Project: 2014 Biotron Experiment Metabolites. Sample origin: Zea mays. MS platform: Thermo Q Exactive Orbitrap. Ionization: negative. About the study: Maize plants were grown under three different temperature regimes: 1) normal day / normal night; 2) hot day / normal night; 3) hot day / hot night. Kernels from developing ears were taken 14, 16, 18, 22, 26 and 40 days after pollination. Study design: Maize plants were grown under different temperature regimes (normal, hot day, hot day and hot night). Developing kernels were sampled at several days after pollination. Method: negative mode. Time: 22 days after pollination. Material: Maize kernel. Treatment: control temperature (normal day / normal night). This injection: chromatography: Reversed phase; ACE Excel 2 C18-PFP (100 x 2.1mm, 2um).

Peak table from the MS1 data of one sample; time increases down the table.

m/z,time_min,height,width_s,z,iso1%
558.093,6.63,7.0e4,4,1,25
580.075,6.63,3.2e4,3,-,-
146.961,6.64,1.5e5,3,-,-
91.013,6.64,4.1e4,10,-,-
200.056,6.65,7.9e4,13,-,-
156.067,6.66,3.1e5,16,-,-
287.100,6.66,1.9e5,4,1,10
355.086,6.66,7.1e4,4,-,-
241.094,6.67,4.6e4,4,-,-
218.067,6.67,3.4e4,10,-,-
345.082,6.67,3.1e4,4,-,-
141.031,6.67,4.6e4,99,-,-
264.072,6.67,3.1e4,15,-,-
297.057,6.68,1.0e5,5,1,10
229.069,6.70,3.6e5,5,1,9
96.960,6.70,2.0e5,10,-,-
230.956,6.70,1.2e5,249,-,-
279.108,6.71,8.3e4,4,1,15
384.093,6.71,4.0e4,4,-,-
140.035,6.72,3.5e4,25,-,-
354.078,6.74,9.3e4,4,-,-
224.054,6.74,1.4e5,14,-,-
248.078,6.74,3.1e4,21,-,-
286.091,6.75,3.3e5,4,1,6
146.961,6.75,1.6e5,12,-,-
287.087,6.75,4.9e4,4,-,-
78.958,6.75,3.7e4,22,-,-
241.083,6.75,3.1e4,3,-,-
292.041,6.76,4.6e4,13,-,-
306.094,6.77,4.7e4,14,-,-
132.868,6.78,1.1e5,32,-,-
246.098,6.78,6.8e4,10,-,-
112.954,6.78,3.6e4,5,-,-
112.972,6.80,4.7e4,5,-,-
91.012,6.80,4.3e4,10,-,-
149.027,6.80,3.2e4,3,-,-
96.960,6.81,2.1e5,7,-,-
430.113,6.81,1.1e5,4,1,15
296.100,6.83,5.9e4,4,-,-
89.024,6.84,1.6e5,49,-,-
112.955,6.84,3.5e4,3,-,-
187.025,6.84,3.2e4,5,-,-
225.088,6.85,5.7e4,5,-,-
255.012,6.85,4.3e4,5,-,-
143.035,6.86,1.8e5,5,1,8
111.009,6.86,9.3e4,7,-,-
96.960,6.89,2.1e5,4,-,-
129.056,6.89,9.7e4,14,-,-
112.954,6.89,3.8e4,2,-,-
90.994,6.90,4.1e4,4,-,-
146.961,6.92,1.6e5,15,-,-
112.982,6.92,8.6e4,37,-,-
112.972,6.92,6.1e4,5,-,-
186.929,6.93,6.1e4,465,-,-
226.927,6.93,1.0e5,466,-,-
113.017,6.94,3.8e4,5,-,-
311.081,6.95,5.2e4,3,-,-
215.049,6.95,3.3e4,4,-,-
294.915,6.96,3.7e4,76,-,-
91.013,6.98,3.8e4,4,-,-
116.035,6.99,3.4e4,149,-,-
233.103,7.00,3.9e4,3,-,-
75.008,7.01,1.2e5,41,-,-
544.889,7.01,6.1e4,101,-,-
96.960,7.01,2.0e5,7,-,-
112.972,7.01,5.6e4,9,-,-
90.994,7.01,4.2e4,8,-,-
111.009,7.02,3.9e4,4,-,-
112.953,7.04,4.0e4,5,-,-
382.550,7.04,8.2e4,26,-,-
471.135,7.07,5.8e4,4,1,18
309.109,7.07,5.4e4,3,-,-
189.077,7.07,4.6e4,4,-,-
112.954,7.08,3.3e4,3,-,-
401.109,7.08,4.9e4,4,-,-
388.874,7.08,4.3e4,248,-,-
96.960,7.10,2.1e5,6,-,-
218.105,7.10,8.7e4,4,1,13
78.958,7.10,3.6e4,29,-,-
485.187,7.11,4.1e4,4,-,-
120.012,7.12,5.8e4,4,-,-
300.091,7.12,3.7e4,4,-,-
113.017,7.13,3.7e4,4,-,-
368.077,7.13,3.3e4,4,-,-
92.007,7.13,2.1e5,37,-,-
146.961,7.13,1.5e5,5,-,-
326.903,7.14,1.6e5,544,-,-
310.115,7.14,4.0e4,4,-,-
320.886,7.14,7.5e4,425,-,-
431.119,7.14,4.6e4,4,-,-
238.892,7.15,2.0e5,258,-,-
189.040,7.16,6.8e4,5,-,-
167.032,7.16,6.1e4,6,-,-
235.020,7.16,5.2e4,4,-,-
145.050,7.16,3.1e5,6,1,6
213.038,7.16,3.9e4,7,-,-
450.088,7.17,3.2e4,4,-,-
459.109,7.17,1.8e5,4,1,16
382.100,7.17,1.3e5,4,1,14
112.972,7.17,5.1e4,3,-,-
527.096,7.18,5.5e4,4,1,18
453.092,7.18,4.8e4,4,1,22
381.093,7.18,4.3e4,3,-,-
521.079,7.18,3.3e4,5,-,-
329.087,7.19,5.3e4,4,-,-
158.082,7.19,6.5e4,5,-,-
113.018,7.22,3.8e4,5,-,-
184.061,7.22,1.4e5,4,-,-
339.119,7.23,3.9e4,4,-,-
112.954,7.23,3.3e4,8,-,-
359.098,7.24,4.0e5,4,1,16
313.093,7.24,3.2e5,4,1,17
381.080,7.24,2.2e5,4,1,19
146.961,7.24,1.6e5,11,-,-
449.068,7.24,6.9e4,4,1,18
91.013,7.24,4.3e4,6,-,-
461.130,7.24,3.4e4,3,-,-
113.017,7.25,3.9e4,3,-,-
96.960,7.25,2.1e5,9,-,-
104.954,7.26,2.0e5,93,-,-
199.007,7.27,4.7e4,28,-,-
191.932,7.28,3.6e4,86,-,-
299.077,7.29,2.0e5,4,1,17
190.054,7.29,4.0e4,4,-,-
530.151,7.29,9.3e4,4,1,27
91.026,7.29,3.1e4,13,-,-
198.077,7.30,3.3e4,4,-,-
112.972,7.30,5.8e4,4,-,-
90.993,7.30,4.2e4,4,-,-
111.009,7.31,4.0e4,32,-,-
204.956,7.32,8.5e4,476,-,-
112.953,7.33,3.4e4,4,-,-
154.928,7.33,6.4e4,461,-,-
189.077,7.33,3.7e4,5,-,-
279.085,7.34,8.8e4,4,1,13
342.082,7.34,8.1e4,4,-,-
388.088,7.34,5.3e4,4,-,-
219.087,7.34,4.8e4,4,-,-
206.046,7.34,4.6e4,4,-,-
113.017,7.34,4.1e4,5,-,-
343.103,7.35,4.7e4,4,-,-
299.919,7.35,4.0e4,101,-,-
161.082,7.36,4.5e4,5,-,-
112.953,7.37,4.1e4,12,-,-
102.949,7.39,5.8e4,517,-,-
258.916,7.39,2.5e5,544,-,-
232.944,7.41,2.1e5,593,-,-
153.019,7.41,7.0e4,4,-,-
530.151,7.42,1.2e5,5,1,23
96.960,7.44,2.0e5,20,-,-
134.047,7.44,9.0e4,8,-,-
332.059,7.44,8.6e4,4,1,15
296.082,7.44,4.4e4,5,-,-
410.075,7.45,7.9e4,4,1,15
197.043,7.45,3.1e4,8,-,-
403.555,7.46,5.4e4,23,-,-
146.961,7.47,1.7e5,7,-,-
129.056,7.47,1.7e5,11,-,-
106.041,7.48,3.1e4,20,-,-
254.926,7.48,1.3e5,610,-,-
114.990,7.50,1.3e5,181,-,-
394.891,7.50,1.0e5,474,-,-
188.933,7.50,7.1e4,514,-,-
146.961,7.50,1.6e5,2,-,-
198.894,7.50,7.4e4,179,-,-
112.982,7.51,9.8e4,28,-,-
313.099,7.51,3.9e4,4,-,-
277.122,7.52,1.6e5,4,-,-
440.080,7.52,5.1e4,5,-,-
243.048,7.53,1.6e5,4,1,10
265.030,7.53,9.6e4,4,1,12
329.087,7.53,7.6e4,5,1,16
333.018,7.53,3.9e4,4,-,-
372.094,7.53,2.2e5,5,1,18
784.149,7.53,5.4e4,4,1,33
113.017,7.54,3.8e4,12,-,-
443.192,7.54,3.5e4,4,-,-
210.041,7.54,4.4e4,4,-,-
391.115,7.54,3.2e4,5,-,-
409.125,7.55,3.2e4,4,-,-
113.018,7.57,3.2e4,2,-,-
414.103,7.57,1.4e5,4,1,17
293.124,7.58,3.6e5,4,1,13
482.092,7.58,8.6e4,4,1,17
468.023,7.58,7.0e4,4,1,20
315.072,7.58,3.7e4,4,-,-
181.051,7.58,1.7e5,4,1,11
426.057,7.58,1.4e5,5,1,20
566.043,7.58,7.0e4,4,1,24
249.037,7.58,5.3e4,4,-,-
206.045,7.58,4.0e4,5,-,-
640.047,7.58,3.6e4,5,-,-
504.073,7.59,3.3e5,5,1,18
498.057,7.59,1.9e5,4,1,21
572.062,7.59,1.1e5,5,1,25
466.075,7.59,9.9e4,5,1,22
737.205,7.59,9.8e4,3,1,43
759.185,7.59,8.9e4,3,1,39
361.112,7.59,7.8e4,4,1,19
131.071,7.59,7.4e4,6,-,-
588.026,7.59,4.0e4,3,-,-
536.011,7.59,3.5e4,5,-,-
458.067,7.60,2.8e5,4,1,19
391.123,7.60,8.4e4,4,1,15
404.074,7.60,7.6e4,4,-,-
520.039,7.60,6.3e4,4,1,25
526.056,7.60,6.1e4,5,-,-
488.059,7.60,6.0e4,4,1,26
494.044,7.60,4.7e4,4,-,-
393.083,7.60,4.4e4,5,-,-
248.059,7.61,6.3e4,5,-,-
112.954,7.61,3.4e4,2,-,-
325.096,7.62,2.2e5,4,1,13
153.019,7.62,1.4e5,4,1,6
96.960,7.65,1.9e5,2,-,-
225.077,7.65,5.3e4,5,-,-
235.926,7.66,8.9e4,187,-,-
112.972,7.66,5.1e4,6,-,-
389.182,7.66,3.7e4,4,-,-
359.098,7.67,3.4e5,4,1,18
427.085,7.67,7.3e4,4,1,19
91.013,7.67,4.5e4,28,-,-
220.965,7.68,3.8e4,226,-,-
96.960,7.69,2.0e5,5,-,-
124.983,7.69,4.6e4,223,-,-
172.098,7.69,3.6e4,9,-,-
299.077,7.70,6.0e4,4,1,15
414.117,7.70,1.4e5,4,1,18
361.112,7.70,7.6e4,4,1,12
293.124,7.71,3.3e5,5,1,15
260.873,7.71,5.7e4,201,-,-
352.031,7.72,5.3e4,4,-,-
478.051,7.72,4.8e4,4,-,-
332.047,7.72,4.8e4,5,-,-
273.082,7.72,3.5e4,4,-,-
342.076,7.73,3.8e5,4,1,16
206.101,7.73,2.5e5,4,1,7
339.057,7.73,2.3e5,5,1,15
203.082,7.73,1.4e5,4,1,12
336.059,7.73,1.1e5,4,1,18
410.063,7.73,1.0e5,5,1,28
404.046,7.73,5.9e4,5,1,20
333.041,7.73,5.8e4,4,-,-
472.034,7.73,4.7e4,5,1,21
401.027,7.73,3.8e4,5,1,27
326.060,7.73,3.5e4,4,-,-
475.032,7.73,3.1e4,4,-,-
89.024,7.73,1.6e5,16,-,-
112.972,7.73,7.3e4,12,-,-
407.045,7.73,5.7e4,4,-,-
197.963,7.74,5.2e4,7,-,-
349.012,7.74,3.5e4,4,-,-
337.150,7.75,3.8e5,4,1,15
405.138,7.75,8.2e4,4,-,-
96.960,7.77,2.0e5,9,-,-
99.008,7.77,5.5e4,290,-,-
455.097,7.78,3.6e4,4,-,-
112.955,7.78,3.4e4,3,-,-
145.087,7.79,4.7e4,5,-,-
113.017,7.79,4.0e4,8,-,-
91.026,7.79,3.1e4,14,-,-
293.100,7.81,4.4e4,4,-,-
143.035,7.82,9.6e4,5,-,-
75.008,7.82,1.1e5,13,-,-
112.953,7.82,4.2e4,5,-,-
280.082,7.82,3.3e4,5,-,-
401.109,7.83,3.8e4,4,-,-
111.009,7.83,5.8e4,11,-,-
518.089,7.85,9.4e4,5,1,22
372.085,7.85,4.1e5,4,1,16
420.141,7.85,4.7e4,4,-,-
406.125,7.85,3.5e4,3,-,-
748.130,7.86,1.1e5,4,-,-
174.055,7.86,1.1e5,3,-,-
75.008,7.86,1.0e5,2,-,-
399.104,7.86,8.7e4,3,-,-
664.126,7.86,4.9e4,5,-,-
598.086,7.86,3.3e4,4,-,-
163.043,7.86,3.2e4,4,-,-
534.138,7.86,3.5e5,4,1,25
674.124,7.86,1.3e5,4,1,31
602.124,7.86,1.1e5,5,1,28
596.138,7.86,1.0e5,4,1,34
742.113,7.86,4.7e4,4,1,32
566.147,7.86,4.6e4,4,-,-
434.086,7.86,4.2e4,4,-,-
670.113,7.87,4.8e4,4,-,-
816.116,7.87,3.2e4,5,-,-
764.094,7.88,3.6e4,5,-,-
361.113,7.89,4.4e4,3,-,-
75.008,7.89,1.1e5,1,-,-
175.097,7.89,1.0e5,5,-,-
582.144,7.90,3.6e5,5,1,29
89.024,7.90,1.5e5,6,-,-
468.150,7.90,1.1e5,6,1,29
504.127,7.90,1.0e5,5,1,27
650.131,7.91,7.4e4,5,-,-
96.960,7.92,1.8e5,3,-,-
431.119,7.92,3.8e4,4,-,-
89.024,7.94,1.6e5,4,-,-
146.961,7.95,1.6e5,22,-,-
305.078,7.96,9.8e4,4,1,20
159.066,7.97,1.8e5,7,1,8
352.103,7.97,1.3e5,5,1,14
140.986,7.97,4.3e4,81,-,-
398.109,7.97,4.1e4,5,-,-
227.128,7.97,3.9e4,4,-,-
75.008,7.98,1.1e5,14,-,-
420.091,7.98,3.8e4,4,-,-
440.889,7.99,5.0e4,111,-,-
120.996,8.00,4.8e4,4,-,-
163.043,8.00,3.6e4,2,-,-
301.074,8.01,5.3e4,5,-,-
233.103,8.01,4.9e4,4,-,-
112.954,8.01,4.2e4,3,-,-
264.004,8.02,1.1e5,4,1,13
359.170,8.02,1.0e5,4,1,14
431.989,8.02,4.5e4,4,-,-
425.972,8.02,3.7e4,4,-,-
296.015,8.02,2.6e5,5,1,13
364.003,8.02,1.1e5,5,1,18
410.008,8.02,1.1e5,4,1,20
162.056,8.02,9.2e4,4,-,-
357.985,8.02,8.5e4,4,1,17
242.022,8.02,7.4e4,4,1,8
435.081,8.02,6.6e4,2,1,40
403.991,8.02,6.3e4,4,1,10
413.098,8.02,4.3e4,3,-,-
163.043,8.02,3.6e4,3,-,-
373.957,8.02,3.5e4,4,-,-
160.040,8.02,3.1e4,7,-,-
342.020,8.03,3.8e5,5,1,13
289.998,8.03,1.2e5,4,1,14
336.003,8.03,9.2e4,4,-,-
304.023,8.03,7.0e4,4,-,-
305.970,8.03,5.9e4,4,-,-
331.991,8.03,5.3e4,4,-,-
471.978,8.03,3.9e4,4,-,-
111.009,8.03,3.7e4,5,-,-
457.062,8.03,3.4e4,3,-,-
326.004,8.03,5.5e4,5,-,-
228.028,8.03,5.1e4,4,-,-
189.889,8.03,4.6e4,17,-,-
137.024,8.04,2.1e5,5,-,-
92.007,8.05,2.1e5,5,-,-
96.960,8.06,1.9e5,2,-,-
219.893,8.07,3.7e4,92,-,-
96.960,8.08,1.9e5,4,-,-
157.050,8.08,1.5e5,4,1,7
146.961,8.09,1.7e5,14,-,-
91.013,8.09,5.5e4,33,-,-
113.017,8.09,4.2e4,6,-,-
131.071,8.10,3.0e5,5,1,7
393.141,8.10,3.3e4,4,-,-
232.914,8.11,1.0e5,329,-,-
199.058,8.11,7.9e4,5,-,-
227.129,8.11,4.6e4,4,-,-
174.950,8.12,3.3e4,2,-,-
367.103,8.12,1.4e5,4,1,19
435.090,8.12,3.2e4,2,-,-
112.953,8.13,4.3e4,19,-,-
574.111,8.14,3.2e4,5,-,-
415.160,8.15,7.1e4,3,-,-
718.119,8.15,6.0e4,5,1,30
531.147,8.15,4.1e4,4,-,-
75.008,8.16,1.0e5,10,-,-
566.129,8.16,1.0e5,5,1,29
640.103,8.16,4.1e4,5,1,46
92.007,8.16,1.9e5,6,-,-
644.116,8.16,1.1e5,4,1,23
572.114,8.16,1.0e5,5,1,31
568.075,8.16,4.9e4,4,1,28
634.115,8.16,4.2e4,5,1,31
420.092,8.16,3.3e4,4,-,-
352.103,8.17,1.3e5,5,1,23
93.007,8.17,1.1e5,112,-,-
536.137,8.17,6.0e4,5,1,25
498.161,8.17,3.3e4,5,-,-
91.026,8.17,3.2e4,6,-,-
612.155,8.18,2.4e5,4,1,27
680.141,8.18,6.1e4,5,1,36
534.138,8.18,4.8e4,4,-,-
327.109,8.18,3.9e4,7,-,-
356.099,8.20,2.3e5,4,1,20
372.085,8.20,2.2e5,4,1,17
174.056,8.20,1.2e5,4,1,12
351.129,8.20,3.6e4,5,-,-
113.017,8.21,4.2e4,6,-,-
424.085,8.21,4.1e4,5,-,-
399.104,8.21,3.2e4,3,-,-
518.088,8.21,5.9e4,5,1,31
434.086,8.21,4.4e4,6,-,-
203.092,8.21,4.3e4,7,-,-
165.019,8.22,2.0e5,19,-,-
182.921,8.22,4.2e4,72,-,-
91.003,8.23,1.3e5,1,-,-
96.960,8.24,1.8e5,8,-,-
448.109,8.24,5.2e4,5,1,35
470.092,8.24,3.2e4,4,-,-
91.026,8.24,3.2e4,6,-,-
